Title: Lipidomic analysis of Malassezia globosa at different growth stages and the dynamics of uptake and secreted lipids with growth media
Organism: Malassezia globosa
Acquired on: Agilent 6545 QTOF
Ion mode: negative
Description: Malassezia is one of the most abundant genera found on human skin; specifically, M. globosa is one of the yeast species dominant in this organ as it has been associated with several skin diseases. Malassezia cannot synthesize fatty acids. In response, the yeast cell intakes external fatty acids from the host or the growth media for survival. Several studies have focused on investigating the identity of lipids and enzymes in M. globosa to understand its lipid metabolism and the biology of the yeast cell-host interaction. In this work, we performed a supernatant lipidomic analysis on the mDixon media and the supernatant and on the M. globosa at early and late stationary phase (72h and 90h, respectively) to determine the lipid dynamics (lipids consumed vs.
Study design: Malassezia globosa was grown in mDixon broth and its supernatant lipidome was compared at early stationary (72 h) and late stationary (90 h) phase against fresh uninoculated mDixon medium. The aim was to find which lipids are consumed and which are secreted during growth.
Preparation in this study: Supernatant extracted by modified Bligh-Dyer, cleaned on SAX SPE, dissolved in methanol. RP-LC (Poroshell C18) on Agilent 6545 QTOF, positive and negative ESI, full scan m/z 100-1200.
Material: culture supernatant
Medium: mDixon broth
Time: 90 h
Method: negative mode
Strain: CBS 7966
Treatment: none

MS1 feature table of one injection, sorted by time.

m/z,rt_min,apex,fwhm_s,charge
174.828,5.52,2.0e3,3,-
221.799,5.53,9.1e2,3,-
220.027,5.53,1.2e3,11,-
161.004,5.53,1.1e3,1,-
247.024,5.56,1.1e3,9,-
163.908,5.58,9.6e2,7,-
147.009,5.59,1.4e3,1,-
138.860,5.59,9.7e2,4,-
284.269,5.63,1.2e3,2,-
182.989,5.68,1.7e3,3,-
221.024,5.68,1.0e3,8,-
116.025,5.69,1.0e3,8,-
155.874,5.70,1.3e3,7,-
139.007,5.70,9.8e2,7,-
138.860,5.70,9.1e2,4,-
119.025,5.70,9.1e2,6,-
157.015,5.72,1.8e3,5,-
247.026,5.72,1.0e3,7,-
231.014,5.73,1.0e3,2,-
187.003,5.74,1.3e3,7,-
805.983,5.75,1.1e3,3,-
255.234,5.76,1.1e3,6,-
219.028,5.76,1.8e3,4,-
174.007,5.77,1.4e3,3,-
103.001,5.77,1.3e3,1,-
227.202,5.80,1.4e3,5,-
107.025,5.80,1.2e3,4,-
167.836,5.86,1.4e3,4,-
881.550,5.88,1.3e3,2,-
219.028,5.90,1.2e3,5,-
705.444,5.90,1.1e3,5,1
837.523,5.91,1.2e3,6,-
749.470,5.91,1.3e3,6,1
793.497,5.91,1.3e3,5,-
366.284,5.91,9.4e2,6,-
401.292,5.93,2.1e3,4,-
174.007,5.93,1.5e3,5,-
428.301,5.93,1.1e3,4,1
104.021,5.93,9.1e2,4,-
408.275,5.93,1.1e3,4,-
384.294,5.93,9.9e2,4,-
187.003,5.94,1.6e3,3,-
139.007,5.94,9.4e2,3,-
176.020,5.96,1.0e3,2,-
235.024,5.97,9.9e2,3,-
177.016,5.97,9.8e2,2,-
119.025,5.99,1.2e3,3,-
149.004,6.01,1.1e3,9,-
116.026,6.02,1.1e3,4,-
247.027,6.06,9.7e2,3,-
490.349,6.08,1.2e3,4,1
797.529,6.09,1.2e3,3,-
753.502,6.09,1.6e3,3,1
709.477,6.11,2.4e3,3,1
133.009,6.12,1.9e3,11,-
249.021,6.13,1.7e3,13,-
622.428,6.13,1.4e3,4,-
149.004,6.13,1.1e3,1,-
186.007,6.14,1.6e3,4,-
174.007,6.16,2.1e3,6,-
113.003,6.16,1.4e3,2,-
217.035,6.16,1.1e3,3,-
109.041,6.21,1.2e3,3,-
115.920,6.22,1.3e3,3,-
104.998,6.23,1.1e3,6,-
103.002,6.24,1.1e3,4,-
201.022,6.25,1.7e3,10,-
218.032,6.25,1.5e3,9,-
220.028,6.25,1.3e3,6,-
300.264,6.26,1.4e3,3,-
234.026,6.26,9.4e2,2,-
175.021,6.28,1.5e3,6,-
247.025,6.28,1.3e3,15,-
129.021,6.29,1.5e3,5,-
207.009,6.29,1.1e3,3,-
235.023,6.29,1.0e3,3,-
246.027,6.29,1.3e3,20,-
191.016,6.30,1.2e3,6,-
177.016,6.33,1.2e3,5,-
174.007,6.35,1.9e3,9,-
149.004,6.35,1.0e3,3,-
822.591,6.35,9.3e2,4,1
112.006,6.36,9.5e2,5,-
157.015,6.37,2.4e3,16,-
146.012,6.38,1.0e3,10,-
248.025,6.39,1.5e3,2,-
175.004,6.40,2.2e3,21,-
174.828,6.40,1.5e3,3,-
428.319,6.40,1.1e3,4,-
132.923,6.42,1.2e3,2,-
239.060,6.43,1.6e3,4,-
417.323,6.43,9.4e2,8,-
139.007,6.43,1.3e3,4,-
421.228,6.43,9.8e2,4,-
429.269,6.43,9.1e2,6,-
165.041,6.43,9.1e2,4,-
409.279,6.44,1.4e3,3,1
109.041,6.44,1.3e3,4,-
223.029,6.44,1.1e3,4,-
340.205,6.44,1.2e3,4,-
423.296,6.44,1.2e3,4,-
241.218,6.44,9.2e2,3,-
395.264,6.44,9.1e2,5,-
253.218,6.45,1.6e3,2,-
265.149,6.45,1.4e3,4,-
247.025,6.49,1.4e3,10,-
203.034,6.50,9.9e2,2,-
354.302,6.52,1.9e3,3,-
221.026,6.53,9.3e2,10,-
190.019,6.54,1.2e3,5,-
177.016,6.54,1.2e3,7,-
217.035,6.54,1.1e3,4,-
284.268,6.55,1.1e3,2,-
174.025,6.56,1.8e3,9,-
220.028,6.57,1.0e3,7,-
201.022,6.57,1.8e3,11,-
248.024,6.58,2.0e3,3,-
218.929,6.58,9.7e2,3,-
103.002,6.59,1.1e3,4,-
233.009,6.59,1.7e3,9,-
160.009,6.61,9.9e2,2,-
207.010,6.62,9.7e2,6,-
175.021,6.62,1.7e3,7,-
368.319,6.62,9.5e2,4,-
234.027,6.63,9.4e2,2,-
109.041,6.65,1.3e3,4,-
467.246,6.65,1.5e3,4,-
438.254,6.65,1.3e3,4,-
417.324,6.65,1.1e3,4,-
107.025,6.66,1.6e3,3,-
439.251,6.66,1.6e3,3,1
483.259,6.66,1.5e3,4,1
466.249,6.66,1.3e3,2,-
482.261,6.66,1.3e3,4,-
132.924,6.66,9.5e2,5,-
313.218,6.67,1.4e3,3,-
116.025,6.67,1.3e3,2,-
822.592,6.67,1.2e3,3,1
239.060,6.67,1.1e3,3,-
104.021,6.67,1.1e3,2,-
223.029,6.67,1.1e3,3,-
293.180,6.68,1.6e3,5,-
455.246,6.69,9.4e2,3,-
330.253,6.69,9.5e2,4,-
182.989,6.71,1.8e3,8,-
147.009,6.73,1.7e3,6,-
105.018,6.74,1.9e3,6,-
220.028,6.77,1.4e3,4,-
149.004,6.80,1.0e3,8,-
187.004,6.80,2.4e3,13,-
132.014,6.81,1.8e3,1,-
191.015,6.82,1.5e3,4,-
248.025,6.83,2.1e3,3,-
172.830,6.85,1.9e3,11,-
177.017,6.86,1.1e3,4,-
394.335,6.87,1.3e3,3,-
156.014,6.88,1.1e3,8,-
104.021,6.89,9.7e2,8,-
207.009,6.90,1.0e3,3,-
249.021,6.91,1.9e3,18,-
218.032,6.91,1.6e3,7,-
230.014,6.93,9.3e2,11,-
175.021,6.93,1.7e3,7,-
514.325,6.93,1.6e3,11,-
267.234,6.94,1.3e3,2,-
129.021,6.95,2.0e3,16,-
192.015,6.96,9.1e2,2,-
231.012,6.97,1.0e3,14,-
103.002,7.00,1.3e3,2,-
115.921,7.00,1.2e3,3,-
515.323,7.01,1.9e3,18,-
161.005,7.03,1.2e3,3,-
955.971,7.04,1.5e3,11,-
305.249,7.05,2.1e3,3,-
143.901,7.06,1.3e3,5,-
128.998,7.06,1.1e3,5,-
113.003,7.07,1.4e3,27,-
189.022,7.08,1.0e3,6,-
247.025,7.09,1.7e3,6,-
207.011,7.09,1.0e3,6,-
177.017,7.10,9.8e2,16,-
217.035,7.10,1.1e3,8,-
119.025,7.11,9.4e2,6,-
246.027,7.12,1.5e3,18,-
232.013,7.14,2.2e3,10,-
191.016,7.14,1.5e3,3,-
724.518,7.15,1.1e3,3,1
262.039,7.15,9.8e2,3,-
201.023,7.15,1.9e3,10,-
104.997,7.16,1.3e3,5,-
112.007,7.16,1.2e3,7,-
234.026,7.16,1.2e3,9,-
119.025,7.19,1.2e3,3,-
159.022,7.19,9.4e2,3,-
488.313,7.20,1.5e3,12,-
233.009,7.21,2.1e3,35,-
186.007,7.21,1.5e3,5,-
219.029,7.21,1.4e3,9,-
486.314,7.22,2.1e3,22,-
146.012,7.22,1.3e3,3,-
